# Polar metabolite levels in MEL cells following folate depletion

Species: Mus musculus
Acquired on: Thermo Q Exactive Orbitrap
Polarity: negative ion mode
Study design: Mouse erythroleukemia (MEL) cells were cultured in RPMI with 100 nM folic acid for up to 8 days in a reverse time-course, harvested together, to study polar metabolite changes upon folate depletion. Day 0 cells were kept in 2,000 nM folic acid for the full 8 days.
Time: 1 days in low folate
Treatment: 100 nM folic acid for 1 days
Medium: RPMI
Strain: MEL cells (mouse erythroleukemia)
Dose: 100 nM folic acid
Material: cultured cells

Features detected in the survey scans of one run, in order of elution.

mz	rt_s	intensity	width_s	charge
155.108	120	1.3e5	17	-
258.118	120	1.3e5	10	-
149.098	120	8.8e4	9	-
457.249	120	8.8e4	25	-
274.125	120	8.8e4	7	-
183.140	120	8.4e4	10	-
700.534	120	6.9e4	59	-
381.206	120	6.6e4	20	-
483.262	120	6.4e4	23	-
191.108	120	6.0e4	25	-
307.157	120	5.7e4	43	-
215.166	120	4.4e4	7	-
257.140	120	4.4e4	25	-
279.125	120	3.8e4	66	-
221.083	121	2.1e5	12	-
163.113	121	1.5e5	25	-
238.109	121	8.6e4	32	-
125.900	121	6.9e4	19	-
240.161	123	5.0e5	9	1
283.192	123	3.7e5	13	1
211.098	123	1.3e5	37	-
169.124	123	1.3e5	16	-
178.067	123	1.1e5	9	-
199.044	123	9.9e4	9	-
214.182	123	8.0e4	7	-
958.525	123	7.2e4	19	-
227.130	123	6.5e4	29	-
301.203	123	4.0e4	10	-
99.045	123	3.7e4	118	-
96.978	124	4.3e5	118	-
239.093	124	2.1e5	10	-
89.043	124	1.8e5	9	-
256.102	124	1.0e5	12	-
291.182	124	9.8e4	9	-
298.276	124	5.5e4	17	-
91.040	124	4.2e4	67	-
141.093	126	2.9e5	12	-
303.139	126	1.3e5	6	-
139.077	126	9.1e4	9	-
167.108	126	8.4e4	17	-
292.193	126	6.4e4	33	-
163.077	126	6.1e4	10	-
170.119	126	5.8e4	57	-
351.035	126	4.4e4	7	-
83.025	126	3.5e4	15	-
195.103	127	3.9e5	7	-
151.113	127	3.8e5	7	-
331.142	127	1.6e5	12	-
425.233	127	9.5e4	13	-
277.157	127	6.9e4	7	-
959.027	127	6.3e4	17	-
145.124	127	6.0e4	7	-
141.056	127	4.0e4	42	-
181.088	127	3.5e4	35	-
228.161	129	1.9e5	7	-
524.245	129	1.3e5	9	-
185.119	129	1.2e5	20	-
213.114	129	1.2e5	12	-
269.177	129	8.7e4	10	-
125.901	129	7.6e4	26	-
262.627	129	6.3e4	6	-
378.243	130	5.2e5	9	1
171.103	130	3.7e5	13	-
243.172	130	2.4e5	7	-
285.127	130	1.5e5	6	-
152.535	130	1.1e5	12	-
201.114	130	9.5e4	22	-
339.141	130	8.2e4	9	-
165.093	130	7.4e4	22	-
514.674	130	6.6e4	6	-
526.261	130	6.3e4	6	-
183.005	130	5.5e4	7	-
380.258	130	4.7e4	9	-
170.029	130	4.6e4	9	-
273.135	130	4.3e4	9	-
338.133	130	4.3e4	7	-
125.061	130	4.2e4	7	-
157.087	131	4.6e5	7	-
111.045	131	4.1e5	7	-
241.085	131	4.0e5	6	-
127.077	131	3.7e5	7	-
207.013	131	2.7e5	15	-
216.071	131	2.5e5	6	-
344.037	131	2.4e5	10	-
301.159	131	2.1e5	7	-
183.103	131	2.0e5	6	-
179.036	131	1.8e5	4	-
159.103	131	1.7e5	10	-
192.043	131	1.3e5	6	-
227.093	131	1.3e5	9	-
145.087	131	1.2e5	7	-
215.093	131	1.2e5	7	-
173.119	131	1.2e5	19	-
229.156	131	1.1e5	6	-
213.078	131	1.1e5	15	-
199.098	131	1.1e5	20	-
169.088	131	1.0e5	38	-
255.161	131	9.0e4	4	-
197.083	131	7.9e4	16	-
243.088	131	7.5e4	9	-
376.227	131	7.2e4	9	-
152.072	131	6.1e4	35	-
501.667	131	5.9e4	9	-
78.959	131	5.6e4	16	-
215.130	131	5.0e4	26	-
167.072	131	4.7e4	17	-
344.538	131	4.7e4	6	-
243.124	131	4.4e4	13	-
263.129	131	4.4e4	25	-
281.177	131	4.1e4	10	-
183.067	131	3.7e4	31	-
241.145	133	5.0e5	6	-
106.041	133	4.5e5	6	-
132.057	133	3.0e5	6	-
381.125	133	2.0e5	9	-
236.093	133	1.8e5	6	-
107.037	133	1.7e5	7	-
145.052	133	1.4e5	7	-
149.061	133	1.4e5	12	-
121.052	133	1.3e5	7	-
185.082	133	1.2e5	22	-
148.052	133	1.1e5	6	-
175.063	133	9.6e4	12	-
314.174	133	9.5e4	4	-
120.057	133	9.1e4	19	-
136.052	133	8.1e4	19	-
201.078	133	8.0e4	31	-
194.083	133	7.4e4	10	-
198.079	133	6.8e4	4	-
261.125	133	6.1e4	9	-
122.036	133	5.1e4	7	-
217.109	133	4.9e4	15	-
226.109	133	3.5e4	34	-
231.088	133	3.5e4	15	-
120.973	134	6.1e4	42	-
448.214	134	5.8e4	7	-
216.110	134	5.0e4	22	-
788.528	134	4.1e4	19	-
140.072	134	3.9e4	57	-
94.993	136	1.4e5	155	-
228.016	136	4.9e4	9	-
212.021	136	3.2e4	22	-
146.025	137	5.5e4	53	-
131.060	139	5.2e4	19	-
143.916	139	4.2e4	97	-
152.036	139	3.0e4	19	-
228.994	139	2.6e4	31	-
129.060	140	4.0e4	7	-
873.678	140	3.8e4	94	-
888.575	140	2.7e4	7	-
193.109	142	6.3e4	16	-
144.046	142	3.8e4	9	-
128.072	142	3.6e4	57	-
200.943	142	3.5e4	129	-
105.056	142	3.4e4	15	-
184.098	142	3.0e4	41	-
220.179	142	2.7e4	57	-
96.009	142	2.5e4	16	-
114.937	143	1.7e5	9	-
100.041	143	4.3e4	227	-
140.036	143	4.0e4	193	-
232.925	145	2.6e5	13	-
129.061	145	5.2e4	18	-
370.870	145	5.2e4	13	-
199.062	145	5.2e4	57	-
154.960	145	3.1e4	117	-
203.003	146	1.5e5	9	-
310.903	146	8.3e4	12	-
135.057	146	3.7e4	31	-
213.965	146	3.6e4	10	-
95.986	146	3.4e4	48	-
780.579	146	3.3e4	31	-
139.052	146	2.6e4	22	-
199.008	147	1.2e5	13	-
164.036	149	3.9e4	47	-
166.015	149	3.6e4	39	-
168.031	149	3.2e4	16	-
206.083	150	6.6e4	31	-
297.048	150	3.4e4	97	-
151.041	152	2.3e5	13	-
172.992	152	8.3e4	10	-
214.073	152	3.7e4	6	-
245.104	152	3.6e4	42	-
959.529	152	3.1e4	28	-
179.012	153	8.2e4	12	-
171.013	155	3.9e5	15	-
114.937	155	1.9e5	15	-
113.061	155	5.1e4	51	-
247.065	155	4.7e4	28	-
241.073	155	4.6e4	22	-
92.022	156	1.6e5	10	-
74.991	156	1.4e5	10	-
163.025	156	3.4e4	50	-
93.002	156	3.3e4	12	-
180.034	156	3.0e4	16	-
316.027	156	2.8e4	6	-
94.956	156	2.6e4	23	-
78.967	156	2.6e4	13	-
160.044	158	6.1e4	22	-
202.055	158	4.3e4	31	-
454.319	158	3.9e4	56	-
482.758	159	3.1e4	7	-
180.016	159	2.8e4	28	-
165.056	159	2.8e4	16	-
255.125	159	2.7e4	7	-
159.030	161	7.0e4	20	-
355.066	161	3.8e4	13	-
131.072	162	2.1e5	38	-
172.099	162	8.1e4	32	-
281.177	162	2.6e4	60	-
371.061	164	3.4e5	19	1
181.992	164	5.2e4	10	-
341.197	164	3.2e4	113	-
149.082	164	3.0e4	10	-
223.029	164	2.7e4	22	-
125.061	164	2.5e4	23	-
134.048	165	5.0e5	19	1
204.052	165	4.0e5	22	1
232.925	165	2.1e5	16	-
184.969	165	8.7e4	216	-
296.083	165	7.1e4	15	-
113.025	165	4.4e4	60	-
289.094	166	1.9e5	18	-
356.173	166	5.3e4	67	-
185.046	166	3.2e4	37	-
229.145	166	2.7e4	39	-
118.041	166	2.7e4	19	-
227.166	166	2.6e4	45	-
185.112	166	2.5e4	34	-
150.057	166	2.5e4	18	-
171.067	169	2.3e5	53	1
72.009	169	9.1e4	10	-
94.978	169	7.9e4	40	-
227.141	169	7.4e4	92	-
240.029	169	5.8e4	18	-
211.062	169	5.1e4	22	-
192.067	169	3.7e4	26	-
263.166	169	2.9e4	29	-
352.090	169	2.7e4	10	-
115.040	171	3.6e5	22	-
84.009	171	3.2e5	25	-
220.066	171	1.1e5	31	-
233.104	171	9.0e4	41	-
206.013	171	6.2e4	19	-
102.020	171	4.4e4	15	-
229.072	171	3.6e4	57	-
112.004	171	3.2e4	29	-
290.097	171	2.9e4	15	-
886.560	171	2.6e4	7	-
385.094	171	2.6e4	12	-
795.562	171	2.5e4	15	-
267.048	172	6.2e4	16	-
125.900	174	6.8e4	41	-
174.041	174	2.8e4	7	-
126.002	175	5.9e4	20	-
188.987	177	7.1e4	10	-
141.020	177	4.5e4	13	-
251.130	177	2.5e4	10	-
128.018	178	4.7e4	20	-
188.093	180	7.0e4	41	-
185.040	181	1.7e5	18	-
257.079	181	3.3e4	12	-
190.055	183	5.0e5	23	1
273.092	183	9.3e4	37	-
157.015	183	3.7e4	13	-
108.997	183	3.5e4	12	-
210.114	183	2.5e4	16	-
194.906	184	2.2e5	132	-
130.059	184	3.0e4	16	-
235.954	184	3.0e4	34	-
237.150	184	2.8e4	76	-
126.020	184	2.7e4	60	-
158.083	185	1.2e5	40	-
149.028	185	5.9e4	13	-
85.066	185	4.3e4	16	-
448.214	185	3.8e4	20	-
154.051	185	3.0e4	73	-
363.574	185	2.9e4	6	-
141.056	185	2.8e4	44	-
185.112	185	2.6e4	97	-
205.036	187	3.3e5	29	-
272.884	187	2.7e4	22	-
174.017	188	8.2e4	168	-
121.025	188	5.3e4	13	-
105.056	188	4.7e4	15	-
223.603	188	3.7e4	16	-
356.050	188	2.9e4	18	-
215.104	190	3.4e4	28	-
336.871	190	2.6e4	12	-
375.032	191	8.3e4	16	-
206.039	191	3.1e4	23	-
161.046	193	4.0e5	21	1
176.021	193	1.7e5	16	2
275.168	193	3.1e4	62	-
317.116	193	2.8e4	13	-
173.046	193	2.7e4	60	-
132.057	194	6.9e4	7	-
186.114	194	5.0e4	25	-
127.030	196	4.4e5	12	-
131.035	196	1.0e5	34	-
126.056	196	4.6e4	51	-
379.053	196	2.6e4	9	-
215.039	196	2.6e4	16	-
177.042	196	2.5e4	18	-
141.020	196	2.5e4	18	-
232.925	197	4.8e5	6	-
154.948	197	1.6e5	6	-
173.958	197	1.2e5	6	-
146.029	197	6.4e4	19	-
310.176	197	2.9e4	129	-
130.015	199	1.8e5	13	-
260.880	199	3.1e4	29	-
353.344	199	2.6e4	25	-
176.039	200	3.8e5	23	-
174.023	200	5.2e4	22	-
195.906	200	4.5e4	72	-
160.970	200	3.2e4	132	-
112.988	200	2.9e4	83	-
297.172	200	2.5e4	19	-
174.013	200	2.5e4	18	-
327.192	202	3.4e4	165	-
142.999	202	3.3e4	21	-
209.990	202	3.1e4	29	-
182.965	202	2.9e4	38	-
177.093	202	2.8e4	63	-
140.940	202	2.6e4	40	-
135.971	203	3.5e5	122	-
257.031	203	1.7e5	13	-
198.955	203	1.6e5	204	-
201.125	203	4.7e4	32	-
238.073	203	4.5e4	21	-
95.986	203	3.0e4	56	-
212.166	203	3.0e4	97	-
297.281	203	3.0e4	82	-
244.986	203	3.0e4	29	-
830.598	203	2.5e4	13	-
135.946	205	3.4e5	232	-
117.056	205	3.2e5	25	-
125.900	205	8.3e4	12	-
460.332	205	4.2e4	153	-
152.987	205	3.2e4	13	-
313.176	205	2.7e4	21	-
295.208	205	2.6e4	9	-
223.029	205	2.6e4	18	-
114.937	206	4.2e5	67	-
132.930	206	1.8e5	64	-
169.000	206	4.2e4	16	-
145.087	206	3.0e4	41	-
130.932	208	4.0e5	26	-
116.935	208	2.1e5	45	-
107.934	208	6.5e4	108	-
200.174	208	3.5e4	168	-
118.023	208	3.5e4	7	-
90.028	208	3.4e4	35	-
207.140	208	3.3e4	82	-
163.025	208	3.3e4	76	-
101.989	208	3.0e4	54	-
299.150	208	2.7e4	29	-
673.487	208	2.5e4	16	-
135.030	209	3.7e5	21	-
123.902	209	2.8e5	115	-
105.936	209	1.4e5	134	-
132.868	209	1.0e5	60	-
153.067	209	3.6e4	28	-
95.012	209	2.8e4	13	-
241.073	209	2.6e4	19	-
145.051	210	1.6e5	28	-
220.029	210	8.9e4	19	-
392.121	210	6.9e4	35	-
263.166	210	3.5e4	54	-
360.890	210	2.6e4	21	-
222.916	210	2.6e4	10	-
125.901	212	9.8e4	22	-
183.067	212	3.5e4	67	-
212.021	212	2.9e4	60	-
212.835	212	2.8e4	9	-
150.002	212	2.7e4	10	-
297.918	212	2.5e4	12	-
134.865	213	5.8e4	81	-
231.136	213	4.2e4	43	-
276.019	213	3.7e4	18	-
136.863	213	3.3e4	56	-
314.888	213	3.2e4	12	-
98.025	215	2.6e5	21	-
220.888	215	5.2e4	167	-
110.036	215	3.3e4	63	-
187.135	215	2.6e4	29	-
255.089	216	2.3e5	25	-
227.068	216	1.9e5	16	-
290.064	216	1.6e5	15	-
281.090	216	1.2e5	16	-
263.045	216	1.0e5	18	-
260.130	216	2.9e4	9	-
289.094	218	4.1e4	45	-
265.042	218	3.2e4	12	-
140.072	219	2.8e4	59	-
129.024	219	2.6e4	38	-
310.903	221	2.1e5	13	-
370.870	221	1.7e5	7	-
194.941	221	1.6e5	6	-
